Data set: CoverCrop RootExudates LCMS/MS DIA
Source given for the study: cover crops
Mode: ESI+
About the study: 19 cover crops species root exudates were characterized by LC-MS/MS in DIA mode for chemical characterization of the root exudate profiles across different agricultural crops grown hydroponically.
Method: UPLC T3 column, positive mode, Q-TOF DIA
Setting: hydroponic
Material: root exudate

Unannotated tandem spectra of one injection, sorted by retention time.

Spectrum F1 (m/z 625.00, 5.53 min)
strong (>30%): 91.0544 114.0920 123.0814 160.0762 174.0560 207.0659 210.1485 230.1912 240.1763 242.1913 265.1085 340.1914 363.1430 431.2247 479.1541 516.2836 564.3639 577.3947
medium (5-30%): 105.0707 115.0545 130.0648 149.0244 201.0478 226.1586 228.1597 240.1019 252.1751 258.1141 277.1411 279.0949 351.1778 413.1218 464.3108 516.7844 575.3998

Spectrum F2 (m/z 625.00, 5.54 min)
strong (>30%): 114.0920 123.0809 149.0234 160.0762 174.0555 207.0662 210.1493 230.1912 240.1756 242.1907 265.1071 413.1211 431.2255 479.1540 564.3636 577.3934
medium (5-30%): 91.0550 100.1123 105.0342 115.0544 130.0661 159.0320 201.0474 228.1607 252.1758 273.1404 277.1427 279.0937 351.1792 363.1425 416.1311 464.3109 516.2850 565.3661 575.3978

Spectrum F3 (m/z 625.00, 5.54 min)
strong (>30%): 114.0920 159.0323 160.0756 174.0557 207.0664 230.1911 413.1215 431.2260 479.1531 564.3625 577.3954
medium (5-30%): 91.0544 100.1126 105.0341 115.0544 123.0812 130.0664 146.0610 149.0243 201.0468 210.1493 228.1625 240.1756 242.1904 252.1752 265.1071 273.1400 277.1414 279.0937 351.1782 363.1434 416.1301 464.3105 565.3663 575.3983

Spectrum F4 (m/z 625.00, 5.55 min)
strong (>30%): 114.0919 159.0319 160.0762 174.0557 413.1218 564.3633
medium (5-30%): 91.0550 100.1127 104.0499 105.0340 105.0703 115.0545 117.0578 123.0810 130.0652 149.0242 201.0472 207.0659 210.1492 228.1619 230.1910 240.1760 242.1909 252.1759 265.1082 273.1398 277.1432 279.0934 290.2121 431.2254 464.3105 479.1538 565.3665 575.4000 577.3944

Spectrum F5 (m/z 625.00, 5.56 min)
strong (>30%): 104.0499 114.0917 117.0586 159.0320 160.0759 174.0557 413.1215 464.3105 564.3632
medium (5-30%): 77.0392 91.0551 105.0342 115.0532 116.0507 123.0816 133.0528 144.0452 149.0249 201.0485 207.0662 210.1483 228.1624 230.1908 242.1909 252.1750 265.1085 273.1394 279.0938 290.2131 341.2454 351.1764 431.2256 479.1535 565.3668 575.4007 577.3957

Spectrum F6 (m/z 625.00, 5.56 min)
strong (>30%): 104.0500 114.0919 116.0507 117.0576 123.0811 133.0526 159.0322 160.0762 174.0553 413.1215 564.3632
medium (5-30%): 77.0388 89.0391 91.0547 105.0340 105.0579 115.0534 144.0450 145.0523 149.0236 201.0480 207.0662 210.1485 228.1610 230.1914 242.1910 252.1743 265.1068 279.0941 290.2118 351.1747 464.3106 479.1542 565.3673 575.4002 577.3947

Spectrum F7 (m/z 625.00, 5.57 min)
strong (>30%): 89.0390 104.0499 105.0580 114.0919 116.0503 117.0582 123.0812 133.0530 159.0320 160.0759 174.0554 413.1216 564.3632
medium (5-30%): 77.0392 90.0463 91.0536 105.0336 115.0541 144.0451 145.0518 149.0244 201.0476 207.0662 210.1495 228.1620 230.1904 242.1907 252.1758 265.1079 279.0944 341.2451 351.1782 479.1533 525.2631 565.3673 575.3996

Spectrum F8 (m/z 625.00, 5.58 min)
strong (>30%): 89.0393 104.0500 105.0590 114.0922 116.0502 117.0583 133.0529 144.0452 159.0322 174.0558 413.1217 564.3630
medium (5-30%): 77.0396 90.0465 91.0546 105.0339 115.0541 123.0817 130.0657 132.0452 145.0522 160.0762 201.0468 207.0660 210.1484 228.1667 230.1913 242.1913 265.1076 351.1778 396.2730 479.1541 525.2639 538.2960 565.3637 575.4014

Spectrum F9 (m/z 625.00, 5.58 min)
strong (>30%): 89.0391 104.0501 105.0584 114.0922 116.0504 117.0584 133.0532 144.0454 159.0321 174.0559 396.2733
medium (5-30%): 77.0389 90.0460 91.0551 103.0430 105.0338 123.0808 130.0652 132.0453 145.0532 160.0763 161.0474 175.0593 207.0664 210.1485 228.1618 240.1754 242.1915 265.1084 279.0939 413.1226 479.1538 538.2951 538.7996 564.3644 575.4003

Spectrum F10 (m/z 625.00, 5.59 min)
strong (>30%): 104.0499 117.0577 133.0531 159.0318 174.0556 396.2729
medium (5-30%): 77.0394 89.0393 90.0462 91.0547 103.0431 105.0336 105.0581 114.0917 116.0501 123.0810 132.0445 143.0373 144.0449 145.0528 160.0360 160.0766 172.1128 175.0584 207.0664 210.1483 240.1756 265.1071 397.2774 413.1219 479.1534 505.3727 538.2962 538.7977 564.3636 575.4005

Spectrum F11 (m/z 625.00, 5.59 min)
strong (>30%): 104.0498 159.0319 174.0556
medium (5-30%): 77.0391 89.0391 90.0464 91.0542 103.0431 105.0343 105.0576 114.0922 116.0502 117.0581 123.0809 131.0371 133.0526 143.0379 144.0451 145.0522 160.0363 160.0761 175.0589 207.0661 210.1479 228.1659 240.1755 242.1906 265.1082 396.2729 397.2763 413.1210 479.1529 505.3733 538.2966 538.7978 564.3629

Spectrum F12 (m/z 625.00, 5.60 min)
strong (>30%): 159.0319 174.0556
medium (5-30%): 89.0393 91.0542 103.0426 104.0499 105.0582 114.0919 116.0499 117.0583 123.0808 131.0382 133.0530 143.0372 144.0447 145.0526 160.0359 160.0760 175.0588 207.0661 210.1473 238.1589 240.1750 242.1906 265.1079 279.0954 396.2727 413.1219 479.1538 505.3735 506.3763 538.2968 538.7967 539.3006 564.3633 565.3676

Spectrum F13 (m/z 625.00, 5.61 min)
strong (>30%): 159.0320 174.0555 240.1757 505.3730
medium (5-30%): 89.0391 91.0542 100.1131 103.0423 104.0501 114.0920 115.0540 116.0501 117.0580 123.0813 133.0532 143.0376 144.0448 149.0241 160.0764 175.0582 207.0668 210.1487 228.1672 238.1597 241.1810 242.1914 265.1080 341.2441 396.2716 413.1202 479.1533 506.3759 538.2961 538.7986 564.3629 565.3645

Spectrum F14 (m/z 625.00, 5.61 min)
strong (>30%): 114.0924 159.0320 174.0558 240.1756 505.3730
medium (5-30%): 91.0550 100.1126 103.0433 104.0503 116.0518 117.0576 123.0807 130.0653 143.0369 144.0440 146.0610 149.0240 160.0761 175.0584 207.0659 210.1478 238.1595 241.1778 242.1906 244.2067 265.1087 296.1172 396.2731 403.1414 479.1539 506.3757 538.2961 564.3631 565.3679 575.3991

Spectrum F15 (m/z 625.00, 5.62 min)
strong (>30%): 114.0920 159.0318 174.0557 240.1754 479.1533 505.3731
medium (5-30%): 91.0550 100.1127 103.0425 117.0576 123.0804 130.0664 135.0807 143.0363 149.0236 160.0761 175.0587 199.0509 201.0480 207.0660 210.1488 228.1611 238.1605 242.1908 244.2069 265.1074 279.0937 296.1160 341.2437 383.1191 403.1409 405.1111 480.1581 506.3765 538.2949 564.3627

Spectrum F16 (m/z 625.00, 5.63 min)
strong (>30%): 114.0921 159.0320 160.0761 174.0558 207.0663 240.1758 265.1075 296.1164 403.1400 479.1531 505.3733
medium (5-30%): 91.0545 103.0431 115.0539 117.0578 123.0807 130.0643 149.0236 175.0581 199.0516 210.1495 215.0833 228.1611 230.1912 238.1602 242.1912 244.2061 276.1024 279.0944 341.2455 480.1565 506.3736 525.2622 564.3635

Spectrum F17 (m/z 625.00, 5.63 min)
strong (>30%): 114.0917 130.0644 149.0248 159.0326 160.0762 174.0557 207.0666 240.1755 244.2061 265.1084 296.1168 403.1411 479.1547 564.3640
medium (5-30%): 91.0550 117.0585 123.0803 199.0504 201.0472 210.1494 211.0881 224.0957 228.1626 230.1920 242.1911 276.1027 279.0938 341.2444 383.1162 402.2418 456.1934 480.1573 505.3729 525.2618 565.3683

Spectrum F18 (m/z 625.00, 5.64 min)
strong (>30%): 114.0919 149.0237 160.0766 174.0553 207.0660 240.1758 244.2062 265.1084 276.1030 296.1164 403.1397 479.1535 564.3629 565.3673
medium (5-30%): 91.0545 123.0805 130.0657 159.0324 175.1182 199.0506 201.0492 210.1473 228.1594 230.1908 242.1910 252.1755 279.0946 341.2458 402.2383 425.2491 456.1924 480.1591

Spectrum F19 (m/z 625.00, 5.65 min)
strong (>30%): 114.0922 160.0757 207.0655 240.1751 265.1076 296.1158 479.1528 564.3627
medium (5-30%): 84.9604 91.0546 112.1125 115.0553 123.0812 130.0657 149.0238 174.0558 196.1713 201.0472 210.1471 225.0688 228.1610 230.1906 242.1903 244.2064 252.1760 276.1033 279.0949 341.2455 403.1414 419.2625 425.2510 480.1579 565.3652

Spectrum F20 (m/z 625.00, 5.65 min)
strong (>30%): 114.0919 160.0768 207.0664 240.1761 265.1086 479.1525 564.3629
medium (5-30%): 91.0547 100.1122 105.0695 112.1126 115.0550 119.0858 123.0813 130.0654 149.0237 167.0727 196.1700 201.0482 210.1480 225.0669 230.1909 242.1904 244.2063 252.1758 279.0939 296.1168 341.2433 365.1940 386.2159 397.3081 419.2629 425.2481 480.1576 560.3089 565.3665

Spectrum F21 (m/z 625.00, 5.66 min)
strong (>30%): 114.0918 207.0660 240.1754 265.1082 479.1534 564.3629 565.3655
medium (5-30%): 84.9601 91.0550 100.1119 105.0709 112.1123 117.0581 119.0859 123.0812 130.0658 135.0815 149.0241 160.0758 196.1703 201.0474 210.1483 222.1283 228.1614 230.1917 242.1907 244.2053 252.1752 279.0944 341.2447 386.2161 419.2619 480.1563 519.3531 560.3087 560.8102

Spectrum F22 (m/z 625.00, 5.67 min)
strong (>30%): 114.0920 149.0241 160.0763 207.0668 240.1756 265.1080 479.1533 560.3085 564.3624
medium (5-30%): 84.9600 91.0550 100.1128 105.0705 112.1126 115.0542 123.0811 201.0473 208.1132 210.1485 222.1279 228.1589 230.1908 242.1912 244.2057 252.1755 279.0949 386.2166 419.2606 475.2515 480.1555 519.3519 560.8098 561.3119 565.3649 577.3969 618.4531

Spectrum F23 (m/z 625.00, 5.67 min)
strong (>30%): 114.0919 149.0240 160.0758 207.0660 222.1285 240.1754 265.1077 479.1533 560.3093 560.8102 564.3625
medium (5-30%): 91.0546 100.1127 105.0704 117.0585 123.0809 201.0471 205.0864 208.1125 210.1482 230.1901 242.1918 244.2056 252.1750 279.0940 341.2458 365.1976 420.2331 469.1117 475.2510 480.1562 561.3139 565.3653 618.4554

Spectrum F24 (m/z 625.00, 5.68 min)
strong (>30%): 114.0916 149.0236 160.0760 207.0663 265.1074 475.2522 479.1530 560.3091 560.8103 618.4565
medium (5-30%): 91.0544 100.1123 105.0705 112.1121 117.0587 123.0803 130.0654 189.0578 201.0482 210.1482 222.1282 228.1592 230.1916 237.0766 240.1762 242.1911 244.2058 252.1751 279.0929 420.2336 469.1108 480.1573 561.3101 564.3626 577.3965 619.4595

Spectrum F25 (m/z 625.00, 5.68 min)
strong (>30%): 114.0923 149.0238 160.0761 207.0661 252.1749 265.1082 469.1105 475.2519 479.1537 560.3088 560.8109 618.4568 619.4597
medium (5-30%): 91.0543 117.0584 123.0807 145.0533 189.0590 210.1489 222.1278 228.1609 228.1756 230.1926 237.0772 240.1754 242.1904 244.2065 277.1431 279.0940 287.1751 420.2328 480.1572 519.3528 577.3961

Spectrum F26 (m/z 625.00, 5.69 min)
strong (>30%): 114.0922 160.0764 207.0663 265.1085 469.1111 479.1541 618.4576 619.4599
medium (5-30%): 91.0548 100.1133 115.0549 117.0587 123.0811 145.0545 149.0242 193.0511 201.0482 210.1480 228.1629 235.1337 237.0772 240.1759 242.1923 244.2063 252.1756 257.1280 287.1761 349.1981 351.1810 420.2321 475.2509 480.1587 519.3497 560.3099 560.8137 577.3931

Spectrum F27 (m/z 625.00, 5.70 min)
strong (>30%): 114.0919 160.0760 207.0661 240.1755 265.1075 469.1113 479.1529 618.4564 619.4590
medium (5-30%): 91.0548 100.1130 112.1126 117.0578 123.0808 145.0540 149.0240 175.0500 193.0508 201.0467 210.1471 235.1327 237.0769 242.1908 244.2063 252.1744 257.1289 279.0945 287.1763 351.1786 475.2497 480.1567 519.3511 560.3101 577.3943

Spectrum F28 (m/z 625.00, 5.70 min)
strong (>30%): 114.0920 149.0240 160.0767 207.0662 237.0767 240.1760 252.1760 265.1076 287.1758 469.1116 479.1531 618.4572 619.4600
medium (5-30%): 91.0545 115.0547 117.0585 123.0811 130.0652 175.0494 193.0508 201.0489 205.0952 210.1478 219.1167 242.1913 244.2063 257.1282 279.0943 341.2426 349.1995 351.1791 470.1147 475.2522 480.1568 519.3542 577.3946

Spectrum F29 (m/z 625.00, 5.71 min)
strong (>30%): 114.0917 149.0239 160.0763 207.0658 237.0763 240.1758 265.1078 469.1112 479.1532 577.3952 618.4548
medium (5-30%): 91.0542 115.0538 117.0600 123.0808 130.0659 145.0530 193.0500 201.0476 210.1494 219.1182 241.1773 242.1899 244.2057 252.1747 256.2067 257.1305 276.1021 279.0941 287.1756 341.2429 349.1979 351.1778 470.1155 519.3523 619.4561

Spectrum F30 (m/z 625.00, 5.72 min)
strong (>30%): 114.0919 160.0764 240.1756 265.1078 469.1118 479.1537 577.3934
medium (5-30%): 91.0540 100.1126 105.0704 115.0554 117.0597 123.0810 130.0639 145.0524 149.0247 193.0509 207.0655 210.1477 219.1158 228.1602 237.0770 241.1782 242.1895 244.2064 252.1750 256.2063 276.1029 279.0952 287.1761 341.2443 349.1987 351.1780 521.1638 575.8922 618.4527

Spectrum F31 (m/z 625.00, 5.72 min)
strong (>30%): 114.0920 160.0766 207.0660 240.1754 252.1756 265.1082 276.1028 479.1539 577.3948
medium (5-30%): 91.0544 115.0546 117.0585 123.0812 130.0660 145.0536 149.0240 196.1710 201.0492 210.1483 219.1179 228.1599 241.1790 242.1900 244.2068 256.2059 279.0944 341.2467 351.1790 420.2318 469.1124 480.1577 519.3495 521.1652 575.8938 576.3940 578.3975

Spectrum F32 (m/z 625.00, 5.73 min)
strong (>30%): 114.0920 123.0810 149.0239 160.0764 207.0659 210.1488 240.1759 244.2056 252.1754 256.2065 265.1074 276.1030 479.1534 577.3944
medium (5-30%): 84.9607 91.0551 100.1125 196.1703 201.0465 212.1064 219.1177 228.1614 241.1790 242.1917 277.1063 277.1413 279.0933 341.2466 385.2127 420.2327 425.2527 519.3506 521.1640 575.8943 582.3206 618.4470

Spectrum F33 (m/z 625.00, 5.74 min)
strong (>30%): 114.0919 123.0811 149.0239 160.0759 207.0662 212.1086 240.1758 244.2063 252.1755 256.2065 265.1085 276.1027 425.2519 479.1542 521.1669 575.8929 577.3946 582.3230 582.8239 618.4564
medium (5-30%): 91.0546 100.1130 119.0865 130.0663 201.0482 210.1501 219.1175 228.1622 242.1908 279.0950 281.1732 341.2448 385.2095 420.2339 519.3503 576.3951

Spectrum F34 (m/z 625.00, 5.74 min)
strong (>30%): 114.0919 123.0805 149.0237 160.0760 207.0664 240.1750 244.2058 252.1750 256.2064 265.1088 276.1028 281.1734 425.2509 479.1537 521.1640 575.8939 577.3945 582.3218 582.8226 618.4569
medium (5-30%): 91.0548 100.1124 175.1173 196.1709 201.0482 210.1487 212.1093 228.1598 242.1903 279.0941 341.2455 385.2108 426.2560 430.2825 576.3943 583.3231

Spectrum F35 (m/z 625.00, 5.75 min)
strong (>30%): 114.0919 149.0240 160.0762 207.0661 240.1754 252.1747 281.1727 425.2510 479.1539 582.3215 582.8239 618.4561
medium (5-30%): 91.0545 100.1125 105.0705 123.0810 166.0517 175.1179 210.1489 228.1603 242.1904 244.2064 256.2065 265.1080 276.1031 279.0946 367.2061 385.2085 426.2554 430.2821 521.1630 575.8934 576.3912 577.3955 583.3241 619.4595

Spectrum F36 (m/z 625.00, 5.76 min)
strong (>30%): 114.0921 149.0243 160.0764 240.1752 252.1759 281.1733 425.2517 582.3221 618.4577 619.4614
medium (5-30%): 91.0549 100.1130 105.0704 107.0868 115.0548 123.0808 130.0655 135.0817 166.0514 207.0665 210.1482 229.0485 244.2062 256.2072 265.1082 279.0944 282.1771 367.2064 426.2547 430.2825 479.1552 553.9121 575.8939 576.3964 577.3941 582.8237

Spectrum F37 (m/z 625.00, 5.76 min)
strong (>30%): 114.0917 149.0236 160.0758 240.1755 252.1750 281.1728 425.2512 618.4564
medium (5-30%): 91.0545 100.1126 105.0339 105.0702 115.0547 121.1000 123.0808 135.0819 166.0502 207.0658 210.1485 228.1665 229.0491 244.2057 256.2064 265.1075 279.0953 282.1758 315.1790 367.2064 413.1222 426.2547 435.1274 479.1529 575.8928 576.3943 582.3221 619.4600

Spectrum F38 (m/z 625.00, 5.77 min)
strong (>30%): 114.0920 149.0238 160.0762 207.0663 240.1758 244.2060 252.1753 281.1726 413.1219 425.2513 618.4569 619.4609
medium (5-30%): 91.0550 100.1126 105.0339 105.0707 115.0545 123.0809 130.0657 135.0810 150.1284 166.0502 168.0814 210.1484 229.0487 256.2068 265.1075 279.0938 315.1766 367.2064 426.2541 435.1271 442.2483 479.2253 575.8947 576.3944

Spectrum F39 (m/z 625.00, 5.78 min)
strong (>30%): 105.0339 114.0918 149.0243 160.0763 207.0657 210.1485 229.0481 240.1752 244.2060 252.1753 281.1732 413.1215 425.2506 435.1263 479.2272 575.8931 576.3954 618.4556
medium (5-30%): 77.0390 91.0549 100.1125 105.0702 115.0548 117.0594 123.0813 130.0653 201.0477 256.2065 265.1076 279.0934 315.1795 339.2050 442.2472 479.1538 553.9122 619.4587

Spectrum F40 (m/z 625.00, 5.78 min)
strong (>30%): 105.0338 114.0917 149.0239 160.0765 207.0662 229.0485 240.1750 244.2061 252.1751 256.2056 281.1732 413.1213 425.2517 435.1265 479.2251 575.8928 576.3945 618.4556
medium (5-30%): 77.0392 91.0547 100.0767 100.1128 105.0705 117.0588 123.0806 201.0485 210.1483 224.1425 228.1615 265.1079 279.0936 315.1780 414.1263 442.2440 479.1520 553.9119
